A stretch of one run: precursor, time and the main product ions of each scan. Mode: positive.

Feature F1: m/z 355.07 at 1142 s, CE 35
267.02:1000
284.33:22
284.95:137
336.36:51
337.13:71
338.03:23
339.02:38
345.77:24

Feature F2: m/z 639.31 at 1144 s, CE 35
340.14:89
408.34:91
412.30:35
436.22:48
453.34:148
492.59:37
493.24:99
510.57:56
511.40:167
512.36:35
540.44:48
558.34:50
560.42:42
568.35:65
586.53:124
595.47:58
602.19:34
603.63:209
604.37:901
621.34:1000
629.61:44
630.53:35

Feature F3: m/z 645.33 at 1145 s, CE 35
346.24:343
361.30:323
383.20:87
392.34:806
414.42:140
418.40:352
429.38:71
431.38:162
432.29:384
442.35:101
449.27:443
459.22:243
475.35:164
477.33:275
584.38:96
609.89:278
610.50:1000
625.51:576
626.55:396
627.43:875
628.40:120
636.18:151

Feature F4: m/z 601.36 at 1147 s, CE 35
204.22:190
239.11:84
271.11:95
285.11:83
299.11:336
317.19:157
339.25:90
353.24:197
356.17:164
370.27:463
374.37:189
398.25:328
410.28:163
413.30:86
427.25:248
431.30:1000
437.34:258
455.29:172
530.41:82
565.57:127
566.49:314
583.46:561

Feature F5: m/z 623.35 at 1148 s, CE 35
495.38:1000
588.47:30
605.41:48

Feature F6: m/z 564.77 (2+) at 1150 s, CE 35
246.24:164
258.26:86
297.01:86
354.12:119
443.29:104
466.18:66
483.12:255
504.40:67
513.44:1000
545.63:80
546.64:491
547.53:232
555.06:567
556.15:212
598.24:188
616.30:105
628.45:921
757.56:124
814.53:296
865.40:258
866.46:74
885.60:136

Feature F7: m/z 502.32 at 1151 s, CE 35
147.15:51
199.02:160
222.18:222
227.08:307
240.09:342
258.15:1000
259.17:36
276.16:685
338.25:55
356.12:163
374.20:36
389.31:242
407.99:29
458.18:30
467.38:126
479.82:36
483.38:158
484.35:341
485.37:64
486.57:42
492.79:116
493.63:76

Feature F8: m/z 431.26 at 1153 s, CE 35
129.17:178
147.11:105
186.06:360
204.21:504
209.00:54
228.07:60
257.12:151
285.12:161
317.17:279
319.09:87
321.00:225
336.97:161
341.11:117
342.11:161
343.02:664
360.33:111
395.28:225
396.33:161
413.15:1000
414.18:171
421.61:149
422.46:93

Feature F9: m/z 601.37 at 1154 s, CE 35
204.20:185
239.09:85
271.22:91
282.10:76
285.08:105
299.24:288
317.24:161
339.31:93
353.21:221
356.14:174
370.35:427
374.32:198
398.27:324
410.12:196
413.36:87
427.21:264
431.32:1000
437.34:267
455.28:169
565.39:105
566.42:346
583.35:646

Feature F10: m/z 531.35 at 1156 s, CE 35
200.13:102
201.07:83
218.14:283
227.05:47
272.08:260
296.08:332
314.00:171
322.13:65
331.27:287
339.18:83
340.16:72
357.24:269
367.27:134
384.56:49
385.23:287
400.37:54
418.20:174
478.28:58
495.41:112
496.38:65
512.51:127
513.40:1000

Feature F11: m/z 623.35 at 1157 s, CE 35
495.34:1000
588.38:36
605.43:55

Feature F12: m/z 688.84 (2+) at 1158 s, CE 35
315.16:23
444.31:25
560.40:28
648.66:36
657.10:1000
658.29:21
659.47:20
670.46:68
671.52:44
673.53:24
680.13:37
817.55:30
852.58:37
916.57:55
1044.68:26
1109.66:41
1173.67:49

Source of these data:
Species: Homo sapiens
Instrument: Thermo LTQ XL
Preparation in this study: Sweat pooled, frozen, lyophilized; SDS-PAGE in 2 gels (175 ug peptides or 2 ug protein), slices excised, in-gel digested, reversed-phase nanoLC-MS/MS (Easy-Spray PepMap) on LTQ XL.
Study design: In-gel proteomic characterization of pooled exercise-induced sweat to deepen coverage of the sweat protein content. Pooled sweat was separated on two SDS-PAGE gels with different loading (peptide-based vs protein-based), and gel slices were analysed.
Material: sweat
Fraction: gel slice N
Method: gel loaded with 2ug_Protein
Treatment: exercise on treadmill
Title: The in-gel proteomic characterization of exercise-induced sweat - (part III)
